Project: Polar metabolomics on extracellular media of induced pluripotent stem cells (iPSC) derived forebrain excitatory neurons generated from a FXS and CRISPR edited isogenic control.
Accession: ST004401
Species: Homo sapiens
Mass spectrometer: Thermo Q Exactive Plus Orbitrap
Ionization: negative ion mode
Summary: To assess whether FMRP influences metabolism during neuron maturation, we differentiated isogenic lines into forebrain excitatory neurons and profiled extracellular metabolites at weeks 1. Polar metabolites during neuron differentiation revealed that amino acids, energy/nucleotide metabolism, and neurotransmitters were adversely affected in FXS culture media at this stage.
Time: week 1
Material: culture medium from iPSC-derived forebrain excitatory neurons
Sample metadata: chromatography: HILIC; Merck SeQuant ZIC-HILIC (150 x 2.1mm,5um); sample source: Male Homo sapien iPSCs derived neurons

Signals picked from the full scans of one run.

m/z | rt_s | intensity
409.060 | 577 | 3.0e6
175.024 | 577 | 1.7e6
133.013 | 577 | 7.0e5
85.028 | 577 | 6.2e5
80.964 | 577 | 3.7e5
625.086 | 577 | 3.4e5
603.091 | 577 | 7.5e5
193.035 | 578 | 5.1e7
113.023 | 578 | 3.6e6
103.002 | 578 | 1.1e6
72.992 | 578 | 5.7e5
91.029 | 578 | 3.2e5
395.064 | 578 | 2.2e6
387.078 | 580 | 1.2e6
131.034 | 581 | 2.3e6
101.023 | 581 | 8.6e5
394.068 | 581 | 6.2e5
85.028 | 581 | 6.1e5
163.024 | 581 | 4.9e5
410.064 | 581 | 4.5e5
89.023 | 582 | 1.2e6
157.013 | 582 | 4.4e5
133.013 | 584 | 8.1e5
106.040 | 585 | 3.4e6
114.055 | 585 | 8.1e5
132.056 | 587 | 1.1e6
130.040 | 587 | 3.8e5
126.935 | 587 | 3.7e5
122.035 | 591 | 4.1e5
179.055 | 593 | 1.1e6
136.051 | 593 | 3.8e5
94.979 | 594 | 2.1e6
90.970 | 596 | 3.2e5
83.024 | 601 | 5.5e5
90.970 | 601 | 3.5e5
136.051 | 601 | 3.3e5
118.050 | 606 | 2.5e5
154.061 | 607 | 2.0e6
131.035 | 607 | 3.6e5
136.051 | 607 | 3.0e5
166.053 | 610 | 4.6e5
281.108 | 612 | 6.8e5
76.969 | 616 | 4.5e5
132.056 | 619 | 9.8e5
130.040 | 619 | 3.5e5
136.051 | 619 | 2.7e5
114.055 | 620 | 6.8e5
263.097 | 620 | 6.4e5
172.957 | 626 | 2.8e5
136.051 | 626 | 2.5e5
114.055 | 630 | 6.0e5
154.061 | 632 | 9.0e5
80.964 | 632 | 3.2e5
76.969 | 636 | 4.0e5
132.056 | 638 | 8.5e5
90.970 | 638 | 3.7e5
118.040 | 639 | 3.9e5
114.055 | 641 | 1.9e6
130.086 | 642 | 3.0e6
111.019 | 642 | 2.6e5
76.969 | 649 | 4.2e5
106.040 | 651 | 4.2e6
132.056 | 651 | 1.3e6
91.029 | 651 | 6.3e5
83.024 | 651 | 6.2e5
122.035 | 651 | 6.1e5
130.040 | 651 | 4.8e5
136.051 | 651 | 4.2e5
150.066 | 651 | 2.6e5
96.959 | 652 | 5.0e6
118.941 | 654 | 3.5e5
80.964 | 654 | 3.3e5
254.991 | 654 | 2.8e5
130.086 | 655 | 2.9e6
114.055 | 655 | 7.8e5
138.970 | 658 | 4.2e5
96.959 | 661 | 4.3e7
194.927 | 661 | 1.2e7
216.909 | 661 | 1.2e6
97.958 | 661 | 3.5e5
132.056 | 662 | 9.5e5
130.086 | 664 | 2.7e6
114.055 | 664 | 9.4e5
122.035 | 664 | 3.9e5
336.859 | 664 | 2.8e5
174.937 | 667 | 1.0e6
118.941 | 668 | 3.5e5
130.086 | 678 | 2.4e6
89.023 | 678 | 5.9e5
90.970 | 678 | 4.2e5
122.035 | 686 | 4.5e5
136.051 | 686 | 3.5e5
114.055 | 690 | 5.6e5
76.969 | 692 | 4.0e5
106.040 | 695 | 4.2e6
132.056 | 696 | 1.3e6
114.055 | 696 | 6.7e5
90.008 | 696 | 4.6e5
126.935 | 696 | 3.5e5
107.035 | 697 | 2.9e6
130.086 | 697 | 2.8e6
94.979 | 697 | 1.8e6
109.040 | 697 | 1.3e6
118.040 | 697 | 5.8e5
92.024 | 697 | 5.5e5
136.051 | 697 | 5.4e5
133.051 | 697 | 4.9e5
81.044 | 697 | 3.3e5
108.019 | 697 | 3.3e5
111.019 | 697 | 3.1e5
90.970 | 700 | 3.9e5
166.053 | 706 | 5.2e5
90.008 | 708 | 4.3e5
132.056 | 709 | 1.3e6
136.051 | 709 | 5.4e5
76.969 | 713 | 3.9e5
136.051 | 718 | 3.7e5
234.872 | 718 | 2.6e5
130.086 | 719 | 2.4e6
118.040 | 719 | 4.9e5
126.935 | 719 | 3.4e5
80.964 | 719 | 3.0e5
240.871 | 721 | 4.3e5
238.870 | 721 | 2.8e5
237.871 | 721 | 2.8e5
132.056 | 731 | 1.1e6
136.051 | 731 | 5.0e5
90.970 | 731 | 4.2e5
136.051 | 738 | 3.5e5
90.970 | 742 | 3.8e5
80.964 | 742 | 2.9e5
170.942 | 747 | 3.0e5
106.040 | 754 | 5.2e6
132.056 | 754 | 1.3e6
122.035 | 754 | 8.5e5
136.051 | 754 | 6.2e5
133.051 | 754 | 5.6e5
90.008 | 754 | 5.4e5
169.097 | 757 | 2.6e5
154.061 | 758 | 6.2e5
145.097 | 760 | 4.5e6
313.186 | 760 | 3.3e5
94.979 | 766 | 1.8e6
80.964 | 766 | 3.2e5
130.086 | 767 | 2.3e6
136.051 | 768 | 5.2e5
116.927 | 771 | 1.5e6
136.051 | 777 | 4.3e5
116.927 | 779 | 1.8e6
90.970 | 779 | 3.5e5
94.979 | 783 | 1.7e6
80.964 | 786 | 3.3e5
173.104 | 792 | 4.5e6
131.082 | 792 | 1.1e6
195.086 | 792 | 3.3e5
369.198 | 792 | 2.6e5
132.056 | 793 | 1.3e6
114.055 | 793 | 8.7e5
136.051 | 797 | 3.6e5
94.979 | 802 | 1.6e6
116.071 | 802 | 1.4e6
132.056 | 806 | 1.1e6
136.051 | 806 | 3.8e5
107.035 | 810 | 2.8e6
116.927 | 815 | 2.4e6
132.056 | 815 | 1.2e6
114.055 | 816 | 7.2e5
136.051 | 818 | 5.3e5
90.970 | 819 | 3.9e5
116.071 | 826 | 1.3e6
94.979 | 832 | 1.5e6
80.964 | 835 | 2.9e5
106.040 | 837 | 5.2e6
121.040 | 837 | 3.4e5
90.970 | 844 | 4.3e5
106.040 | 845 | 4.9e6
116.071 | 847 | 1.3e6
106.040 | 851 | 5.8e6
107.035 | 851 | 3.4e6
109.040 | 851 | 1.7e6
132.056 | 851 | 1.5e6
145.051 | 851 | 1.5e6
131.035 | 851 | 1.1e6
122.035 | 851 | 9.4e5
148.051 | 851 | 8.6e5
136.051 | 851 | 7.3e5
121.051 | 851 | 6.6e5
163.062 | 851 | 6.6e5
92.024 | 851 | 6.4e5
118.040 | 851 | 6.4e5
157.051 | 851 | 5.9e5
133.051 | 851 | 5.7e5
130.040 | 851 | 5.7e5
120.056 | 851 | 5.6e5
171.067 | 851 | 5.6e5
159.067 | 851 | 5.5e5
90.008 | 851 | 5.2e5
175.062 | 851 | 4.7e5
108.019 | 851 | 4.6e5
107.024 | 851 | 4.5e5
150.066 | 851 | 4.3e5
147.067 | 851 | 4.0e5
121.040 | 851 | 3.9e5
124.051 | 851 | 3.8e5
186.078 | 851 | 3.7e5
81.044 | 851 | 3.7e5
98.023 | 851 | 3.5e5
111.019 | 851 | 3.4e5
82.040 | 851 | 3.4e5
93.008 | 851 | 3.4e5
110.035 | 851 | 3.3e5
162.066 | 851 | 3.3e5
172.062 | 851 | 3.2e5
189.078 | 851 | 3.2e5
149.046 | 851 | 3.0e5
161.046 | 851 | 3.0e5
187.062 | 851 | 3.0e5
160.051 | 851 | 3.0e5
202.073 | 851 | 2.9e5
123.055 | 851 | 2.9e5
177.077 | 851 | 2.8e5
173.046 | 851 | 2.8e5
146.035 | 851 | 2.7e5
125.035 | 851 | 2.6e5
117.928 | 861 | 4.9e5
90.970 | 864 | 3.9e5
126.935 | 864 | 3.6e5
116.927 | 867 | 4.3e6
132.056 | 870 | 1.2e6
136.051 | 870 | 6.3e5
94.979 | 871 | 1.4e6
130.086 | 873 | 1.8e6
90.970 | 873 | 4.2e5
126.935 | 873 | 3.5e5
80.964 | 873 | 3.3e5
90.970 | 880 | 4.4e5
126.935 | 882 | 3.6e5
117.927 | 885 | 5.6e5
116.071 | 886 | 1.2e6
90.970 | 889 | 4.0e5
114.055 | 890 | 1.1e6
136.051 | 896 | 5.7e5
98.023 | 896 | 3.4e5
126.935 | 906 | 3.4e5
116.927 | 909 | 5.0e6
80.964 | 911 | 3.3e5
90.970 | 912 | 4.2e5
94.979 | 915 | 1.4e6
117.927 | 915 | 6.2e5
106.040 | 916 | 5.7e6
132.056 | 916 | 1.5e6
92.024 | 916 | 6.2e5
118.040 | 916 | 6.0e5
93.008 | 918 | 4.7e5
94.003 | 918 | 3.2e5
132.056 | 930 | 1.5e6
83.024 | 930 | 1.3e6
134.035 | 930 | 8.2e5
136.051 | 930 | 7.6e5
92.024 | 930 | 6.5e5
133.051 | 930 | 6.1e5
105.045 | 930 | 5.0e5
107.024 | 930 | 5.0e5
93.008 | 930 | 4.0e5
98.023 | 930 | 3.8e5
110.035 | 930 | 3.5e5
119.024 | 930 | 3.2e5
137.035 | 930 | 3.1e5
106.040 | 931 | 5.8e6
118.040 | 931 | 6.9e5
90.008 | 931 | 5.7e5
108.019 | 931 | 5.1e5
114.055 | 938 | 7.1e5
90.970 | 940 | 4.0e5
117.927 | 941 | 5.6e5
116.071 | 944 | 1.1e6
114.055 | 945 | 9.0e5
90.970 | 948 | 4.1e5
98.023 | 950 | 2.7e5
132.056 | 951 | 9.1e5
117.928 | 951 | 5.7e5
116.071 | 954 | 9.0e5
90.970 | 960 | 4.3e5
94.992 | 960 | 2.7e5
126.935 | 963 | 3.6e5
132.056 | 964 | 1.0e6
116.071 | 964 | 9.8e5
114.055 | 964 | 7.1e5
136.051 | 964 | 4.8e5
94.979 | 966 | 1.3e6
98.023 | 966 | 3.0e5
136.051 | 969 | 3.8e5
117.928 | 972 | 5.4e5
90.970 | 973 | 4.3e5
126.935 | 976 | 3.7e5
116.071 | 979 | 1.1e6
90.970 | 979 | 4.3e5
94.979 | 982 | 1.2e6
132.056 | 983 | 1.0e6
136.051 | 983 | 4.7e5
80.964 | 983 | 3.3e5
116.071 | 985 | 8.9e5
117.928 | 985 | 5.8e5
126.935 | 985 | 3.4e5
114.055 | 988 | 8.3e5
